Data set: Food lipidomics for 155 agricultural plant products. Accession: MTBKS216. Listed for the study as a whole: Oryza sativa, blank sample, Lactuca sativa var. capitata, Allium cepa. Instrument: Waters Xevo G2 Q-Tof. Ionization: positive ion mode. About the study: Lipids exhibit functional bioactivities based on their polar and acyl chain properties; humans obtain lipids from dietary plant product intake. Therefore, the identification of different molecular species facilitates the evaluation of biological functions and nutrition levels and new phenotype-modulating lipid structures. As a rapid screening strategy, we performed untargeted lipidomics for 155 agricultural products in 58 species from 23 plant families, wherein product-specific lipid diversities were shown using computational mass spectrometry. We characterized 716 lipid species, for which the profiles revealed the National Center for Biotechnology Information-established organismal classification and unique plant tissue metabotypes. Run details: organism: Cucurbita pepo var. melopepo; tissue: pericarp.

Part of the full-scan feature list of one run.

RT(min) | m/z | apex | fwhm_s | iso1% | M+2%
0.05 | 188.960 | 9.0e2 | 1 | - | -
0.06 | 198.158 | 2.5e2 | 1 | - | -
0.07 | 149.935 | 1.1e3 | 3 | - | -
0.08 | 190.961 | 8.8e2 | 6 | - | -
0.08 | 147.933 | 7.7e2 | 4 | - | -
0.10 | 182.985 | 6.8e2 | 3 | - | -
0.11 | 118.094 | 3.0e2 | 2 | - | -
0.12 | 144.984 | 1.3e3 | 13 | - | -
0.12 | 215.029 | 5.2e2 | 2 | - | -
0.14 | 149.932 | 8.0e2 | 12 | - | -
0.14 | 258.118 | 2.4e2 | 2 | - | -
0.14 | 170.131 | 6.2e2 | 1 | - | -
0.14 | 149.023 | 2.8e2 | 2 | - | -
0.15 | 171.153 | 4.9e2 | 2 | - | -
0.15 | 241.212 | 3.1e2 | 2 | - | -
0.16 | 103.957 | 2.7e2 | 2 | - | -
0.17 | 182.988 | 5.9e2 | 7 | - | -
0.18 | 391.286 | 3.8e2 | 1 | - | -
0.18 | 241.203 | 4.7e2 | 2 | - | -
0.18 | 171.145 | 2.5e2 | 2 | - | -
0.19 | 197.000 | 1.2e3 | 4 | - | -
0.20 | 170.130 | 6.5e2 | 2 | - | -
0.20 | 149.938 | 4.7e2 | 2 | - | -
0.22 | 146.986 | 4.5e2 | 3 | - | -
0.23 | 149.026 | 3.2e2 | 3 | - | -
0.24 | 184.085 | 4.5e2 | 2 | - | -
0.24 | 204.065 | 2.5e2 | 4 | - | -
0.25 | 150.079 | 1.0e3 | 6 | - | -
0.25 | 217.074 | 6.5e2 | 7 | - | -
0.25 | 309.106 | 2.7e2 | 6 | - | -
0.26 | 145.051 | 1.4e3 | 6 | - | -
0.26 | 127.041 | 1.3e3 | 5 | - | -
0.26 | 130.159 | 6.9e2 | 7 | - | -
0.26 | 107.052 | 6.8e2 | 5 | - | -
0.26 | 194.123 | 4.5e2 | 4 | - | -
0.26 | 227.082 | 3.2e2 | 5 | - | -
0.28 | 363.140 | 1.4e3 | 5 | - | -
0.28 | 175.124 | 1.0e3 | 6 | - | -
0.28 | 195.125 | 1.0e3 | 6 | - | -
0.28 | 235.155 | 1.0e3 | 5 | - | -
